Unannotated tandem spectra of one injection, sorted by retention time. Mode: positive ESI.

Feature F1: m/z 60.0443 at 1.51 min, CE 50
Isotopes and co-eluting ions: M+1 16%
[60.0443, 100] [43.0178, 37] [42.0337, 2]

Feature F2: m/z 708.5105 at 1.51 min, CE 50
[607.3915, 27] [551.3275, 73] [538.9861, 18] [495.2643, 100]
[439.2019, 65] [383.1402, 53] [327.0771, 99] [288.6831, 17]
[251.0431, 19] [225.8317, 19]

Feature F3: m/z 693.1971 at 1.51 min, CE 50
[616.1760, 42] [615.1826, 100] [557.1599, 33] [556.1725, 61]
[555.1584, 21] [498.1505, 36] [497.1561, 58] [496.1521, 41]
[396.4024, 14] [338.0549, 16]

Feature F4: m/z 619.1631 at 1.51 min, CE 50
[560.1696, 100] [559.1668, 14] [558.1725, 15] [501.1550, 72]
[500.1501, 63] [499.1499, 46] [498.1423, 20] [486.1312, 14]
[485.1298, 11] [484.1248, 11]

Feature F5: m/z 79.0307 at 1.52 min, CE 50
[63.9976, 100] [62.9897, 5] [62.0184, 11] [61.0106, 49]
[46.9949, 4] [42.0338, 19]

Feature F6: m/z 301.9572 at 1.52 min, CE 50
[283.3746, 56] [217.2295, 53] [119.9945, 59] [98.7531, 55]
[62.0184, 100] [52.7089, 54]

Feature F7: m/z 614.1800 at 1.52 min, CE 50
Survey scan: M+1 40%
[614.1804, 100] [555.1671, 62] [496.1542, 62] [495.1466, 39]
[494.1376, 2] [481.1308, 12] [480.1232, 7] [479.1165, 2]
[466.1084, 4]

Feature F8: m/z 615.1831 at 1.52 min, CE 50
[615.1820, 100] [557.1628, 17] [556.1694, 75] [498.1497, 19]
[497.1548, 79] [496.1488, 49] [495.1429, 10] [482.1313, 15]
[481.1250, 12] [467.1084, 6]

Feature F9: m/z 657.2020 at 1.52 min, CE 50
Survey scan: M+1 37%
[616.1780, 100] [557.1676, 58] [498.1484, 36] [497.1436, 34]
[478.1152, 37] [346.2037, 49] [334.4127, 34] [107.9438, 30]

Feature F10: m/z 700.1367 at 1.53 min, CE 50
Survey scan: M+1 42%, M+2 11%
[610.1448, 100] [557.1626, 69] [520.1591, 81] [498.1505, 87]
[83.9624, 59]

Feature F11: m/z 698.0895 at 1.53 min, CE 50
[636.0849, 28] [617.1812, 44] [582.0847, 42] [558.1680, 27]
[518.1558, 100] [511.1586, 37] [508.1350, 28] [503.1344, 47]
[499.1534, 29] [496.1356, 31]

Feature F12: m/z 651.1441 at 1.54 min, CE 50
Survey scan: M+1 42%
[651.1433, 21] [616.1721, 25] [615.1674, 100] [557.1672, 49]
[542.1362, 36] [541.1318, 39] [498.1471, 40] [497.1445, 59]
[483.1264, 38] [482.1216, 34]

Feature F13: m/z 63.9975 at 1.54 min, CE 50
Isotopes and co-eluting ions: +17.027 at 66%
[63.9978, 100] [60.5255, 52] [46.9950, 68]

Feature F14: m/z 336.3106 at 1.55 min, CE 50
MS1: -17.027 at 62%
[269.8836, 83] [149.2294, 80] [142.6053, 82] [94.1692, 99]
[81.3038, 84] [66.6701, 86] [62.3027, 100] [60.9798, 88]
[54.0876, 85] [51.5131, 83]

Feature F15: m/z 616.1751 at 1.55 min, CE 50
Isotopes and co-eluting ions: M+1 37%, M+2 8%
[616.1752, 100] [557.1622, 64] [498.1492, 59] [497.1413, 40]
[496.1340, 3] [483.1257, 12] [482.1179, 7] [481.1097, 2]
[468.1021, 4] [467.0937, 2]

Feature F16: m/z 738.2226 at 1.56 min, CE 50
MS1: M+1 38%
[616.1750, 100] [557.1638, 91] [498.1506, 71] [497.1425, 39]
[483.1279, 14] [482.1240, 12] [127.9392, 7]

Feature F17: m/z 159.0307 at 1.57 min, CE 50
[131.1175, 97] [114.1011, 97] [70.0814, 100] [67.0653, 79]
[42.9180, 89]

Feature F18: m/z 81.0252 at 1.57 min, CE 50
[65.9935, 100] [64.9857, 5] [64.0142, 12] [63.0064, 49]
[42.0338, 17]

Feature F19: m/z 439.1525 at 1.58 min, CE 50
[347.7624, 100] [327.8108, 98] [245.2783, 100] [240.7460, 95]
[231.9150, 96] [184.2247, 93] [123.9265, 96] [123.0533, 95]
[101.0256, 93] [64.0107, 99]

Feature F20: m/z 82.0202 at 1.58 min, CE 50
[82.0202, 100] [66.9967, 10] [65.9933, 9] [45.6412, 7]

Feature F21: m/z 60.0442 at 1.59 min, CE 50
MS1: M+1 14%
[60.0443, 100] [43.0178, 35] [42.0337, 1]

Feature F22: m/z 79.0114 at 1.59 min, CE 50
[63.9976, 100] [62.9898, 5] [62.0184, 11] [61.0106, 49]
[42.0337, 16]

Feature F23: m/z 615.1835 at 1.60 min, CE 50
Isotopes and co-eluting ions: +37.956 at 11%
[615.1829, 100] [557.1613, 18] [556.1705, 73] [498.1510, 22]
[497.1550, 84] [496.1494, 50] [495.1422, 10] [483.1283, 6]
[482.1321, 15] [481.1229, 8]

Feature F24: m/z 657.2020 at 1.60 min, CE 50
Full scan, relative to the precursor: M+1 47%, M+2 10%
[622.7976, 83] [616.1779, 92] [570.8182, 77] [195.8057, 94]
[154.8476, 88] [103.9458, 100]

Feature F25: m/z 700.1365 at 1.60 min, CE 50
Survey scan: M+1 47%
[610.1397, 100] [365.4046, 86] [81.7249, 83] [78.4581, 92]

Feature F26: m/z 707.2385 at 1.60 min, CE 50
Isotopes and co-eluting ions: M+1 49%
[617.1746, 99] [558.1686, 76] [379.2328, 100] [269.0300, 78]
[238.9431, 68]

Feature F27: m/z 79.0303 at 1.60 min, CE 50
[63.9977, 100] [62.9897, 3] [62.0184, 11] [61.0106, 50]
[46.9950, 4] [42.0338, 16]

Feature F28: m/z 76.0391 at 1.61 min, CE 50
[76.0392, 100] [70.2444, 43] [55.7643, 44] [55.4637, 41]
[47.3755, 46]

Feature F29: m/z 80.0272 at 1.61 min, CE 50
[80.0247, 100] [65.0012, 11] [64.9971, 9] [63.9976, 16]
[63.0219, 3] [63.0180, 1] [62.9896, 1] [62.0141, 10]
[62.0101, 5] [42.0338, 6]

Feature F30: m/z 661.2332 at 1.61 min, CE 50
[617.1750, 39] [616.1818, 73] [558.1680, 30] [557.1680, 55]
[544.1548, 51] [498.1526, 100] [497.1449, 42] [485.1428, 59]
[483.1297, 59] [135.9659, 22]

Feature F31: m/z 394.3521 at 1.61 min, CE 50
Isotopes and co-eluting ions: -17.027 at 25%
[310.9977, 94] [134.1759, 92] [89.0600, 100] [79.9484, 93]

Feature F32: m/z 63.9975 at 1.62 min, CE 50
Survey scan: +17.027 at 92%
[63.9979, 79] [59.2294, 73] [59.1002, 100] [55.6913, 69]
[54.0469, 69] [49.3411, 78] [47.3160, 86] [47.3133, 72]
[44.1955, 67] [41.8411, 73]

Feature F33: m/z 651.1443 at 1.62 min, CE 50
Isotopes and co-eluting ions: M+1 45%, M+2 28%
[651.1476, 29] [615.1704, 100] [592.1301, 20] [557.1636, 54]
[542.1364, 35] [541.1304, 33] [498.1488, 55] [497.1416, 62]
[483.1270, 59] [482.1173, 37]

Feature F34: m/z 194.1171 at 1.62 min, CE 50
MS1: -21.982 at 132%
[194.1177, 77] [135.0442, 100] [107.0494, 36] [58.0651, 34]

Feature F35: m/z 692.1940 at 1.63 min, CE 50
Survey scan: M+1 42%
[616.1736, 20] [614.1794, 100] [557.1596, 18] [555.1684, 79]
[496.1530, 52] [495.1483, 42] [485.3440, 15] [454.0632, 14]
[192.8478, 14]

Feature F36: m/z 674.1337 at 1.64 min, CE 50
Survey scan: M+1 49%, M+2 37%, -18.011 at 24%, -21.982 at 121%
[616.1759, 100] [594.1703, 34] [557.1627, 84] [521.1371, 33]
[498.1486, 74] [497.1447, 48] [259.7442, 26] [128.8408, 20]

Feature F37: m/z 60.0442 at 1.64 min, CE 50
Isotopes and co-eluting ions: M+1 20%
[44.0211, 100] [44.0131, 28]

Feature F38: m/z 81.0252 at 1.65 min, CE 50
[65.9935, 100] [64.9855, 4] [64.0143, 12] [63.0064, 47]
[42.0338, 17]

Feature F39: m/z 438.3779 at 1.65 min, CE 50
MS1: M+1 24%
[202.1114, 73] [143.0729, 83] [133.0855, 100] [89.0595, 90]

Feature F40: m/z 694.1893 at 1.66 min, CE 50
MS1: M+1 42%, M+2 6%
[616.1759, 100] [557.1623, 60] [498.1496, 47] [497.1413, 35]
[483.1265, 12] [482.1178, 4]

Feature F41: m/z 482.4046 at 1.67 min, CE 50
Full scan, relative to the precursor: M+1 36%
[230.1189, 37] [184.0743, 57] [104.1072, 100] [100.9506, 31]
[89.0599, 51] [86.0968, 52]

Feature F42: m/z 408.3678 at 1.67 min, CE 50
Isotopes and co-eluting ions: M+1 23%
[269.3956, 86] [226.5598, 94] [136.7508, 100] [95.8780, 88]
[50.1764, 99]

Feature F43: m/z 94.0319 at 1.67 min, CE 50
[94.0321, 100] [78.0137, 9] [63.0139, 9]

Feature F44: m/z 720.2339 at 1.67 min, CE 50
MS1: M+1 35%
[616.1769, 100] [557.1627, 77] [498.1521, 61] [336.1928, 29]

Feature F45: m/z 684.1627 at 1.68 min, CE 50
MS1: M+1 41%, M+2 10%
[656.1610, 17] [638.1733, 10] [612.1827, 17] [594.1658, 48]
[579.1432, 20] [521.1396, 100] [498.1505, 25] [317.3610, 8]
[152.8461, 11]

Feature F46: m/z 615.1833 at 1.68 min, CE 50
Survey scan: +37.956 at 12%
[615.1826, 100] [557.1608, 20] [556.1702, 66] [498.1503, 19]
[497.1551, 74] [496.1500, 46] [495.1418, 9] [483.1305, 8]
[482.1332, 12] [481.1288, 10]

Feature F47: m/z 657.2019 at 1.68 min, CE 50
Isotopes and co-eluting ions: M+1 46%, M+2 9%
[616.1732, 92] [517.1887, 91] [331.5655, 91] [244.5401, 88]
[124.3207, 100] [106.8664, 100]

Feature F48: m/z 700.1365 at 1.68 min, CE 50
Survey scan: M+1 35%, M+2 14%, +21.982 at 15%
[444.2844, 83] [441.4785, 84] [270.8288, 100] [228.4245, 84]

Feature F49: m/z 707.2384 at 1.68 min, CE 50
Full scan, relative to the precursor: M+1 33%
[617.1774, 100] [575.7267, 67] [145.2487, 71] [98.2729, 59]
[87.8355, 66] [86.6589, 66] [80.6739, 61] [79.2033, 65]

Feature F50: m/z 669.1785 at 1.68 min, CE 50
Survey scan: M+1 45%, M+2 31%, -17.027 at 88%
[616.1757, 100] [557.1653, 34] [498.1505, 39] [497.1453, 32]
[221.9984, 29] [153.0371, 31]

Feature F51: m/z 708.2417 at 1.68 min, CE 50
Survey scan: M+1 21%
[551.3285, 31] [495.2692, 100] [439.2052, 42] [383.1385, 46]
[327.0782, 95] [214.2171, 31] [133.1318, 32]

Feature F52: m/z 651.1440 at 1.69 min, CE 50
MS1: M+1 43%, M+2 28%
[651.1490, 22] [616.1744, 19] [615.1665, 100] [557.1627, 57]
[542.1374, 35] [541.1329, 23] [498.1515, 46] [497.1424, 55]
[483.1262, 46] [482.1200, 33]

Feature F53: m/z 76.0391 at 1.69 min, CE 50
[76.0392, 100] [53.9546, 43] [41.5450, 37] [41.0775, 39]

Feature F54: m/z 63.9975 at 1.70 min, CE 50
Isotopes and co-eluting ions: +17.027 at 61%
[62.4566, 87] [60.3662, 82] [59.5153, 83] [53.5038, 89]
[51.1931, 81] [50.6083, 100] [48.9591, 82] [48.7725, 81]
[42.5361, 83] [40.1019, 84]

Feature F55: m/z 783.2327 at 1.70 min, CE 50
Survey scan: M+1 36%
[616.1758, 100] [557.1634, 77] [498.1494, 53] [497.1419, 31]
[484.1414, 4] [483.1281, 14] [468.0995, 5]

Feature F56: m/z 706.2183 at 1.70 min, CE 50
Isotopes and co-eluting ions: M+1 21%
[557.1614, 100] [167.8658, 93] [74.6684, 77]

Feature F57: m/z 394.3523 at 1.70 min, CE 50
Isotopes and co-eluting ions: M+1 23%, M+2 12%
[94.1026, 55] [89.0597, 100] [85.0228, 65] [76.0281, 63]
[64.0162, 56]

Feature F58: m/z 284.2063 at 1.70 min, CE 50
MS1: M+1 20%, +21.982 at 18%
[158.7930, 100] [88.1271, 82] [82.3314, 81] [63.0462, 84]
[61.1000, 83]

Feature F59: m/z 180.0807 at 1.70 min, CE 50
[180.0810, 100] [124.6404, 47] [98.4287, 35] [87.0266, 60]
[80.6745, 35]

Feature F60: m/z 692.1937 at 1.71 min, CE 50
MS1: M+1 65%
[614.1821, 83] [557.1623, 63] [555.1664, 100] [498.1493, 77]
[495.1434, 64] [138.0016, 55] [91.9676, 50]

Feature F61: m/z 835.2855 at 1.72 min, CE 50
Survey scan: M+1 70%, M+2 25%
[667.6668, 5] [616.1760, 100] [557.1616, 74] [498.1494, 44]
[497.1419, 29] [483.1251, 13] [469.1088, 5]

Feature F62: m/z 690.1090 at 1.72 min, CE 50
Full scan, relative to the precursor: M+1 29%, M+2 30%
[616.1827, 100] [557.1658, 99] [498.1500, 53] [497.1437, 53]
[451.3102, 29] [384.2445, 28] [249.9674, 33]

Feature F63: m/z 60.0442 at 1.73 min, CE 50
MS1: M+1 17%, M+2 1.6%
[60.0443, 100] [43.0178, 36] [42.0338, 1]

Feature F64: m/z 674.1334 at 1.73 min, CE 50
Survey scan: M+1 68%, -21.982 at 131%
[616.1769, 98] [594.1733, 42] [557.1638, 100] [521.1425, 28]
[498.1507, 81] [497.1417, 40] [291.1723, 26]

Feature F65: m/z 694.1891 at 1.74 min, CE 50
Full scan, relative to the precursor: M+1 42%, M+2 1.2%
[616.3018, 5] [616.1749, 100] [557.1618, 78] [498.1494, 61]
[497.1422, 38] [483.1288, 12] [483.0430, 3] [482.1169, 6]
[468.1078, 4] [403.2903, 3]

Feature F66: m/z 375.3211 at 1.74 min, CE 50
[309.4764, 81] [302.2478, 86] [240.2566, 75] [121.8734, 91]
[88.3679, 100] [50.3979, 78]

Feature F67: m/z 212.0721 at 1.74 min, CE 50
[150.0553, 100] [94.0657, 27] [59.8941, 20] [58.0652, 65]

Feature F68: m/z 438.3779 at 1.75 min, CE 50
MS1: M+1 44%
[393.5769, 41] [159.9830, 34] [115.1088, 43] [95.7427, 38]
[89.0597, 100]

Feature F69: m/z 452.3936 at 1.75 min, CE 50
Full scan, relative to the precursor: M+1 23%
[182.7120, 64] [89.0599, 100] [80.6778, 74] [80.6116, 82]
[73.9610, 61] [51.0611, 70]

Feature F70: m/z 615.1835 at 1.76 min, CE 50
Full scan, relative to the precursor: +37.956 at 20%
[615.1837, 100] [557.1613, 16] [556.1709, 64] [555.1633, 5]
[498.1513, 23] [497.1547, 67] [496.1503, 48] [495.1468, 8]
[482.1282, 8] [481.1241, 11]

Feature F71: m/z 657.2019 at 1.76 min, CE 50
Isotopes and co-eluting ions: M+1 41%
[643.8654, 100] [70.6632, 89] [69.6200, 82]

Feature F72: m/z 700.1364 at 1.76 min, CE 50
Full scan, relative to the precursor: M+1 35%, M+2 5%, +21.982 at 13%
[412.2315, 100] [139.3387, 80]

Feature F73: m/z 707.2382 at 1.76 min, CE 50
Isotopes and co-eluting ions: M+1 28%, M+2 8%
[381.5192, 88] [365.2601, 81] [128.1086, 85] [116.3696, 78]
[94.1576, 90] [92.5897, 96] [77.7322, 100] [76.1894, 83]

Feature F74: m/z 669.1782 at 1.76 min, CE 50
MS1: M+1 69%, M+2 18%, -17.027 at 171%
[616.1724, 100] [557.1611, 75] [418.4247, 41] [349.1316, 37]

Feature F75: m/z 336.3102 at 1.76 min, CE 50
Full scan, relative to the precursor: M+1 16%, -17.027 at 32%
[299.2917, 75] [286.5189, 100] [203.1452, 92] [108.0444, 75]
[105.7577, 77]

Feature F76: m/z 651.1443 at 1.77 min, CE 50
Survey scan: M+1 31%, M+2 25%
[651.1489, 25] [616.1746, 21] [615.1693, 100] [557.1608, 42]
[542.1395, 29] [541.1328, 21] [498.1492, 41] [497.1429, 38]
[483.1264, 37] [482.1166, 19]

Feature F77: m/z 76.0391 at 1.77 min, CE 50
[76.0393, 100] [45.2541, 50] [45.1725, 45] [41.7321, 52]

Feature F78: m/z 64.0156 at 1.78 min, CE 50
[56.8408, 100] [47.3867, 97] [44.7735, 95] [43.5559, 100]
[42.2081, 98] [40.4919, 85]

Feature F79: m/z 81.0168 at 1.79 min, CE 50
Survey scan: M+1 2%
[81.0169, 100] [65.9935, 27] [64.0142, 3] [63.0063, 11]
[42.0337, 3]

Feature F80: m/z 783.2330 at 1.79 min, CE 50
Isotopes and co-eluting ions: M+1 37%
[616.1756, 100] [557.1627, 57] [498.1492, 44] [497.1425, 25]
[483.1263, 9] [482.1183, 4]

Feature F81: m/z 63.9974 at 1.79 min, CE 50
[48.1277, 100]

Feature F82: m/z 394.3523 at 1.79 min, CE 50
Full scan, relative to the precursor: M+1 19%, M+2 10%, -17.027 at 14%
[394.3543, 100] [145.8158, 68] [127.0794, 76] [89.0596, 94]

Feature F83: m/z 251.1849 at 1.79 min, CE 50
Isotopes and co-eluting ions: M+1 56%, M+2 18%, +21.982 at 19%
[228.4195, 39] [126.5172, 38] [86.3950, 43] [59.0491, 100]

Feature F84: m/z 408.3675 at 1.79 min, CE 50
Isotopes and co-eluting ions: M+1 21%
[345.1023, 78] [293.7958, 82] [213.7626, 88] [128.8560, 100]
[89.0593, 87] [64.9182, 91]

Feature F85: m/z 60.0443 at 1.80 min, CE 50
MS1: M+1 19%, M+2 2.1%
[60.0443, 100] [43.0178, 37] [42.0337, 1]

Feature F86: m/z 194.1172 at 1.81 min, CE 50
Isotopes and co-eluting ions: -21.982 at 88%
[194.1175, 52] [152.8675, 19] [135.0438, 100] [58.0651, 34]

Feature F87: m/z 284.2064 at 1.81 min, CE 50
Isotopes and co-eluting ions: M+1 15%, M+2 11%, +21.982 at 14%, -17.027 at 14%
[137.9729, 100] [121.8700, 83] [60.0168, 98] [50.0438, 85]

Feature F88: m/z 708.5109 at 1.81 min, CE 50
[607.3972, 55] [551.3327, 57] [495.2610, 100] [439.2044, 93]
[426.3313, 41] [383.1392, 84] [355.8755, 35] [352.2377, 40]
[327.0782, 94]

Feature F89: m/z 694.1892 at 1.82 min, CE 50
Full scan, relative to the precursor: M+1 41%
[616.1746, 100] [557.1635, 76] [498.1494, 69] [497.1420, 45]
[483.1288, 16] [482.1171, 7] [104.1189, 4]

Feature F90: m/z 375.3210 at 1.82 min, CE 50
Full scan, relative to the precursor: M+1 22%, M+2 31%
[353.0728, 92] [319.4868, 85] [135.5936, 77] [108.7001, 72]
[90.0792, 71] [75.4291, 86] [52.2877, 100]

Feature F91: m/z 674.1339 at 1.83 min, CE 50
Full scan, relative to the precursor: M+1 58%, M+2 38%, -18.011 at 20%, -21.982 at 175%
[616.1791, 86] [557.1655, 100] [521.1317, 54] [498.1474, 86]
[497.1441, 72] [340.2993, 36] [294.7260, 31] [228.8208, 29]

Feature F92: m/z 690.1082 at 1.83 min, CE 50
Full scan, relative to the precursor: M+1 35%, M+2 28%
[616.1765, 44] [582.6531, 27] [557.1667, 100] [498.1501, 44]
[497.1444, 42]

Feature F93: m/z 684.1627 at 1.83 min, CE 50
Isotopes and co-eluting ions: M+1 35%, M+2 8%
[656.1661, 17] [638.1577, 17] [612.1710, 11] [594.1675, 55]
[579.1468, 13] [576.4402, 9] [550.1807, 15] [521.1380, 100]
[498.1529, 16] [186.1278, 9]

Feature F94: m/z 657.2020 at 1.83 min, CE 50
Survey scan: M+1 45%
[639.8801, 68] [228.4210, 100] [210.3975, 74] [96.2398, 81]
[74.9645, 74] [74.4205, 65]

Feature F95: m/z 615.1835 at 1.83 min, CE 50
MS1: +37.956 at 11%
[615.1837, 100] [557.1653, 17] [556.1700, 68] [555.1625, 5]
[498.1502, 18] [497.1549, 73] [496.1503, 50] [495.1454, 8]
[482.1299, 12] [481.1249, 9]

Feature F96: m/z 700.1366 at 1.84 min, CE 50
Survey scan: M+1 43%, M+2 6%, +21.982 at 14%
[518.8687, 91] [430.4921, 91] [192.3046, 100] [82.3456, 80]

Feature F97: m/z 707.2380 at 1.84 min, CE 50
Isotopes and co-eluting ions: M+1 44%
[380.3961, 100] [306.9503, 92] [304.3764, 96] [207.8346, 97]
[114.8814, 92]

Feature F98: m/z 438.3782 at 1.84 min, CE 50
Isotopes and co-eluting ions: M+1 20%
[414.9831, 52] [400.6935, 60] [106.0762, 59] [89.0597, 100]

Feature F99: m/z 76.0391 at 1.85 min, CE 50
[76.0393, 100] [67.4731, 57]

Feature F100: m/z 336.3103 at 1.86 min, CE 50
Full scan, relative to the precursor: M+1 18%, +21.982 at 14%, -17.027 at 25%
[302.5782, 90] [214.1129, 93] [106.9892, 87] [69.8488, 100]
[57.3964, 93] [54.2404, 91] [51.9021, 85]

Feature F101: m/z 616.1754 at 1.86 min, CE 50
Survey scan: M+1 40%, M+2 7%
[616.1755, 100] [557.1625, 66] [498.1494, 58] [497.1415, 36]
[496.1339, 3] [483.1261, 11] [482.1183, 6] [468.1020, 4]

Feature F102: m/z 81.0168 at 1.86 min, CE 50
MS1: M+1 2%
[81.0169, 100] [65.9934, 23] [64.0142, 2] [63.0063, 10]
[42.0337, 5]

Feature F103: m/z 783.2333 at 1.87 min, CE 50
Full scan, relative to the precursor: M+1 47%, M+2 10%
[616.1755, 100] [557.1624, 96] [498.1497, 67] [498.0568, 3]
[497.1422, 41] [483.1281, 13] [482.1186, 3] [468.1043, 4]

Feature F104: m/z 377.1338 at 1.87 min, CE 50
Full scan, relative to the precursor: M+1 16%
[273.1200, 96] [95.1160, 100] [78.7476, 93] [67.2071, 93]
[60.6496, 88] [58.7909, 95] [55.5599, 100]

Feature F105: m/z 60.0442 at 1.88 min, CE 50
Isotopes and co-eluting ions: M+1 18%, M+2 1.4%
[60.0443, 100] [43.0178, 36] [42.0337, 1]

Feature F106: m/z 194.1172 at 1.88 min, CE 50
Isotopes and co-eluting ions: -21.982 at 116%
[194.1176, 39] [135.0441, 100] [58.0651, 33] [50.9880, 14]

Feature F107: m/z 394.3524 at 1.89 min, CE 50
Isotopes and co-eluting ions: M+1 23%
[261.0038, 81] [115.0784, 100] [102.2097, 100] [89.1696, 91]
[60.4911, 96]

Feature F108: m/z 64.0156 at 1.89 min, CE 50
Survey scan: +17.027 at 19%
[55.5167, 99] [45.6008, 100] [44.4374, 100]

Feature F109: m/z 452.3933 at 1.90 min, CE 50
[257.8382, 81] [212.7840, 100] [115.0261, 78] [89.0596, 94]

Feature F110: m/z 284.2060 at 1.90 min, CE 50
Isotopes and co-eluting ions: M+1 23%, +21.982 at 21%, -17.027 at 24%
[125.0579, 87] [104.1700, 79] [88.6324, 83] [78.4010, 100]
[77.8872, 95] [70.7733, 86] [63.4035, 87] [61.2344, 80]

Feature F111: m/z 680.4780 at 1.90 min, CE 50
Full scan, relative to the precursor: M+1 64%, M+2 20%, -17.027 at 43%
[262.6086, 100] [221.0301, 93] [209.6308, 96] [99.5694, 85]
[83.4483, 88]

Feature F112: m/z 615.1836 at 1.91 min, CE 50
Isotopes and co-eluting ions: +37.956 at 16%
[615.1835, 100] [557.1639, 23] [556.1698, 61] [498.1456, 22]
[497.1554, 79] [496.1502, 53] [495.1459, 9] [483.1266, 6]
[482.1310, 16] [481.1270, 10]

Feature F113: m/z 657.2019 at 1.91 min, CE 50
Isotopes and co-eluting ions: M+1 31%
[544.2214, 83] [515.5906, 96] [402.8799, 100] [245.9579, 99]

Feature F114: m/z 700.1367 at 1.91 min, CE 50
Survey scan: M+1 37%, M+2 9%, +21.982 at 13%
[688.3403, 72] [189.0438, 63] [167.9552, 84] [111.3205, 62]
[94.6237, 100] [90.6865, 68]

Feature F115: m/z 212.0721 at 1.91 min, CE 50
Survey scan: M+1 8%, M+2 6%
[150.0549, 100] [122.0609, 13] [94.0651, 23] [58.0651, 35]

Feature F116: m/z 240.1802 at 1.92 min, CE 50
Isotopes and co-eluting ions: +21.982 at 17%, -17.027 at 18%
[184.4893, 86] [145.9543, 100] [99.0176, 84] [85.1239, 92]
[56.9458, 94]

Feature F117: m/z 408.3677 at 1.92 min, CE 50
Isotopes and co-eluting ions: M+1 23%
[322.4278, 100] [293.1675, 91] [230.1834, 93] [94.3364, 91]
[60.9282, 87]

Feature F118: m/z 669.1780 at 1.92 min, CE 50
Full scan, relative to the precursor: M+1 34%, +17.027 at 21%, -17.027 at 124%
[616.1732, 100] [557.1620, 95] [350.4655, 68] [143.5048, 64]
[116.2298, 70] [94.6915, 68] [91.9076, 62] [77.5825, 71]

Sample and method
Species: Homo sapiens (uninfected)
Acquired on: Thermo Orbitrap Exploris 240
Material: red blood cells
Health: uninfected
Treatment: vehicle (DMSO)
Time: 12 h
Sample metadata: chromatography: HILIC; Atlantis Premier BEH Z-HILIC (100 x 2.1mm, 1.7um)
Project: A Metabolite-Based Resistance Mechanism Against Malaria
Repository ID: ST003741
